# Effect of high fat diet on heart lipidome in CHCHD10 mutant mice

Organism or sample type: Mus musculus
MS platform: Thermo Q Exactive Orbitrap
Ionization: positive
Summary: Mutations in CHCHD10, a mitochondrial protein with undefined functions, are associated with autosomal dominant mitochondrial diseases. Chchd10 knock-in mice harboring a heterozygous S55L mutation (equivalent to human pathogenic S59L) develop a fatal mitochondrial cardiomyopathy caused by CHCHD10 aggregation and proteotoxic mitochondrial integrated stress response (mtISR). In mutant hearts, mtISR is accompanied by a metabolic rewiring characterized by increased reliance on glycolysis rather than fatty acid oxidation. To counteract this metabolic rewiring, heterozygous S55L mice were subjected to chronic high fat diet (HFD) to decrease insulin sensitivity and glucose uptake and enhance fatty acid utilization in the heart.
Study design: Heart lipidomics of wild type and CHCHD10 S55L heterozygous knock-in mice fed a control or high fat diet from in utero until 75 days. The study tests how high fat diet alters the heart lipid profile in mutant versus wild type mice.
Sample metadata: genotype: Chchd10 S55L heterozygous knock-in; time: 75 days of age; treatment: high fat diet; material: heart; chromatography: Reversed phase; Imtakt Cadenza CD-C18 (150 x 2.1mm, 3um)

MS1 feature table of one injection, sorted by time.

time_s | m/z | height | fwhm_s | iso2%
978 | 718.535 | 2.9e5 | 9 | -
979 | 816.488 | 5.4e5 | 8 | -
979 | 690.541 | 3.2e5 | 5 | -
979 | 429.372 | 3.1e5 | 14 | -
980 | 728.518 | 4.0e6 | 8 | 21
980 | 810.532 | 8.2e5 | 7 | -
980 | 786.598 | 4.8e5 | 13 | -
980 | 777.055 | 4.8e5 | 5 | -
981 | 792.589 | 5.4e6 | 14 | 10
981 | 794.566 | 2.2e6 | 22 | -
981 | 744.494 | 9.0e5 | 8 | -
981 | 828.610 | 7.8e5 | 9 | -
981 | 912.638 | 7.1e5 | 6 | -
983 | 743.532 | 1.8e6 | 20 | -
983 | 522.597 | 1.6e6 | 12 | -
983 | 726.059 | 8.7e5 | 6 | -
983 | 1076.841 | 7.7e5 | 5 | -
983 | 862.622 | 5.1e5 | 12 | -
984 | 388.342 | 7.6e5 | 17 | -
984 | 880.581 | 7.2e5 | 13 | -
984 | 804.588 | 7.1e5 | 15 | -
985 | 703.625 | 4.7e6 | 9 | -
985 | 703.657 | 2.3e6 | 9 | -
985 | 708.590 | 3.9e5 | 7 | -
986 | 789.532 | 9.4e5 | 7 | -
986 | 787.526 | 7.2e5 | 9 | -
987 | 795.569 | 1.2e6 | 19 | -
987 | 880.507 | 1.1e6 | 9 | -
987 | 818.606 | 1.1e6 | 8 | -
987 | 722.511 | 7.3e5 | 9 | -
987 | 812.542 | 5.7e5 | 10 | -
988 | 796.584 | 3.3e6 | 12 | 17
988 | 752.521 | 1.6e6 | 12 | -
988 | 704.660 | 9.0e5 | 9 | -
988 | 685.566 | 6.1e5 | 5 | -
988 | 805.593 | 4.6e5 | 12 | -
990 | 874.495 | 2.7e6 | 9 | -
991 | 760.626 | 2.6e6 | 8 | -
991 | 752.558 | 2.0e6 | 8 | -
991 | 937.666 | 1.2e6 | 9 | -
